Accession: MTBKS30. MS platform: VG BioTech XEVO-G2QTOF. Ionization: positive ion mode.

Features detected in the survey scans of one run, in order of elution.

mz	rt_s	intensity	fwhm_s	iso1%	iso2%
185.152	432	1.9e2	7	-	-
293.211	432	1.9e2	5	-	-
128.949	432	1.7e2	3	-	-
195.993	432	1.3e2	4	-	-
171.990	432	1.2e2	4	-	-
139.987	432	3.1e2	5	-	-
251.199	432	2.2e2	3	-	-
182.988	432	1.8e2	1	-	-
142.125	432	1.2e2	3	-	-
1112.590	433	1.5e2	6	-	-
190.953	433	1.5e2	3	-	-
295.232	433	1.3e2	4	-	-
186.957	433	2.1e2	7	-	-
169.975	433	1.9e2	3	-	-
154.991	433	1.5e2	2	-	-
141.983	434	1.8e2	2	-	-
182.961	434	1.2e2	6	-	-
188.959	434	1.3e2	1	-	-
113.017	434	2.3e2	2	-	-
149.131	434	1.3e2	5	-	-
223.172	434	1.3e2	2	-	-
163.040	435	2.5e2	3	-	-
188.956	435	2.1e2	5	-	-
293.215	435	1.5e2	3	-	-
154.988	435	1.1e2	2	-	-
467.236	435	2.3e2	1	-	-
253.215	435	1.9e2	3	-	-
467.250	435	2.3e2	4	-	-
90.503	435	2.0e2	2	-	-
131.533	435	1.5e2	2	-	-
147.931	435	2.1e2	4	-	-
140.994	435	1.9e2	1	-	-
91.503	436	1.2e2	3	-	-
251.194	436	1.8e2	3	-	-
223.987	436	1.6e2	5	-	-
165.984	436	1.6e2	1	-	-
111.521	436	3.6e2	4	-	-
156.988	436	1.4e2	2	-	-
185.151	436	1.2e2	2	-	-
171.151	436	1.1e2	4	-	-
167.141	436	2.4e2	2	-	-
190.953	436	1.5e2	2	-	-
186.979	437	1.7e2	5	-	-
141.983	437	1.7e2	2	-	-
204.137	437	3.2e2	2	-	-
355.103	437	1.7e2	1	-	-
182.960	437	1.4e2	2	-	-
228.264	437	1.2e2	2	-	-
224.164	438	2.9e2	1	-	-
171.993	438	1.5e2	1	-	-
163.038	438	2.2e2	8	-	-
211.169	438	1.5e2	3	-	-
126.972	438	1.1e2	2	-	-
171.142	438	1.7e2	5	-	-
204.134	438	1.5e2	2	-	-
112.517	438	1.7e2	2	-	-
186.961	439	1.7e2	1	-	-
156.992	439	1.4e2	3	-	-
167.998	439	1.2e2	1	-	-
149.928	439	1.5e2	6	-	-
143.958	439	1.5e2	2	-	-
169.976	439	2.0e2	4	-	-
228.269	439	1.7e2	2	-	-
199.168	440	1.9e2	2	-	-
186.957	440	1.9e2	3	-	-
130.961	440	1.3e2	1	-	-
113.014	440	1.3e2	3	-	-
197.156	440	1.5e2	3	-	-
102.033	441	1.6e2	3	-	-
149.134	441	1.3e2	2	-	-
89.504	441	1.2e2	4	-	-
110.019	442	3.2e2	7	-	-
153.128	442	2.8e2	3	-	-
147.929	442	1.5e2	5	-	-
112.520	442	1.4e2	4	-	-
223.986	442	1.3e2	5	-	-
135.115	442	1.3e2	4	-	-
171.151	442	1.2e2	2	-	-
148.060	442	2.3e2	6	-	-
251.196	442	1.2e2	3	-	-
188.959	443	2.0e2	3	-	-
295.224	443	1.5e2	3	-	-
140.995	443	1.2e2	7	-	-
186.979	443	2.0e2	4	-	-
91.502	443	1.2e2	4	-	-
171.146	443	2.2e2	2	-	-
163.041	443	1.8e2	7	-	-
94.045	443	1.2e2	5	-	-
253.209	444	1.6e2	2	-	-
141.985	444	1.5e2	3	-	-
182.989	444	1.2e2	2	-	-
142.123	444	1.7e2	2	-	-
213.183	444	1.2e2	3	-	-
1120.098	444	1.1e2	3	-	-
128.949	444	1.7e2	3	-	-
293.215	445	1.1e2	2	-	-
251.203	445	1.9e2	3	-	-
186.985	445	1.8e2	2	-	-
186.954	445	1.8e2	7	-	-
169.975	445	1.6e2	2	-	-
190.957	445	1.4e2	7	-	-
153.130	445	1.3e2	3	-	-
140.992	445	1.2e2	2	-	-
188.956	446	2.6e2	4	-	-
90.509	446	1.2e2	2	-	-
139.987	446	3.1e2	2	-	-
178.063	446	1.7e2	5	-	-
182.982	447	1.1e2	5	-	-
223.095	447	1.9e2	2	-	-
281.252	447	1.4e2	3	-	-
245.078	447	1.2e2	3	-	-
156.990	448	2.2e2	6	-	-
150.026	448	2.1e2	2	-	-
113.016	448	1.9e2	7	-	-
261.051	448	1.3e2	3	-	-
225.185	448	1.3e2	2	-	-
169.978	448	1.6e2	3	-	-
130.965	448	1.5e2	4	-	-
195.993	448	1.1e2	6	-	-
295.228	448	1.6e2	4	-	-
223.989	448	1.3e2	9	-	-
355.094	448	1.3e2	2	-	-
432.238	448	1.1e2	2	-	-
186.955	449	1.4e2	1	-	-
181.160	449	1.2e2	3	-	-
169.975	449	1.6e2	2	-	-
140.994	450	1.7e2	3	-	-
293.207	450	1.3e2	2	-	-
167.143	450	1.3e2	3	-	-
186.957	450	2.6e2	3	-	-
147.931	450	2.0e2	3	-	-
171.146	450	1.6e2	4	-	-
186.981	450	2.1e2	3	-	-
224.166	452	3.5e2	6	-	-
110.019	452	3.3e2	4	-	-
130.049	452	2.3e2	4	-	-
251.203	452	1.7e2	5	-	-
223.984	452	1.5e2	5	-	-
295.223	452	1.4e2	3	-	-
102.032	452	1.1e2	3	-	-
142.127	452	1.7e2	1	-	-
185.154	452	1.4e2	3	-	-
112.518	453	2.0e2	5	-	-
169.973	453	1.2e2	1	-	-
186.952	453	1.1e2	3	-	-
158.001	453	1.4e2	4	-	-
182.961	453	1.5e2	2	-	-
186.982	454	2.3e2	2	-	-
91.504	454	1.7e2	2	-	-
199.986	454	1.6e2	2	-	-
153.129	454	2.9e2	1	-	-
135.116	454	1.5e2	3	-	-
128.105	454	1.4e2	2	-	-
109.521	454	1.1e2	2	-	-
153.126	455	2.2e2	3	-	-
156.990	455	2.1e2	3	-	-
140.994	455	1.6e2	2	-	-
131.531	455	1.3e2	6	-	-
142.121	455	1.6e2	8	-	-
160.097	455	1.1e2	2	-	-
181.157	456	1.4e2	2	-	-
130.051	456	1.2e2	2	-	-
190.959	456	1.8e2	3	-	-
102.034	456	1.7e2	2	-	-
188.961	456	1.5e2	1	-	-
171.991	456	1.2e2	3	-	-
113.017	457	3.1e2	1	-	-
182.962	457	1.9e2	2	-	-
224.171	457	2.1e2	4	-	-
110.020	457	3.2e2	4	-	-
167.142	457	1.2e2	2	-	-
163.038	458	2.9e2	6	-	-
197.155	458	2.0e2	1	-	-
188.957	458	1.7e2	2	-	-
169.981	458	1.3e2	3	-	-
142.124	458	1.2e2	2	-	-
158.002	458	1.9e2	2	-	-
128.110	458	1.1e2	2	-	-
130.050	458	1.6e2	6	-	-
185.154	458	1.6e2	4	-	-
223.986	459	1.5e2	6	-	-
91.502	459	1.1e2	3	-	-
156.991	459	2.1e2	1	-	-
251.201	459	2.7e2	4	-	-
211.175	459	1.5e2	1	-	-
269.213	459	1.4e2	2	-	-
225.188	459	1.3e2	6	-	-
163.150	459	1.2e2	1	-	-
91.505	459	1.2e2	6	-	-
131.533	460	1.2e2	1	-	-
176.092	460	1.2e2	1	-	-
171.150	460	1.2e2	7	-	-
179.146	460	1.1e2	1	-	-
130.967	460	1.8e2	9	-	-
140.994	460	1.6e2	5	-	-
281.247	460	1.6e2	7	-	-
188.958	460	1.4e2	8	-	-
141.983	460	1.2e2	4	-	-
173.172	462	2.6e2	3	-	-
90.503	462	2.6e2	4	-	-
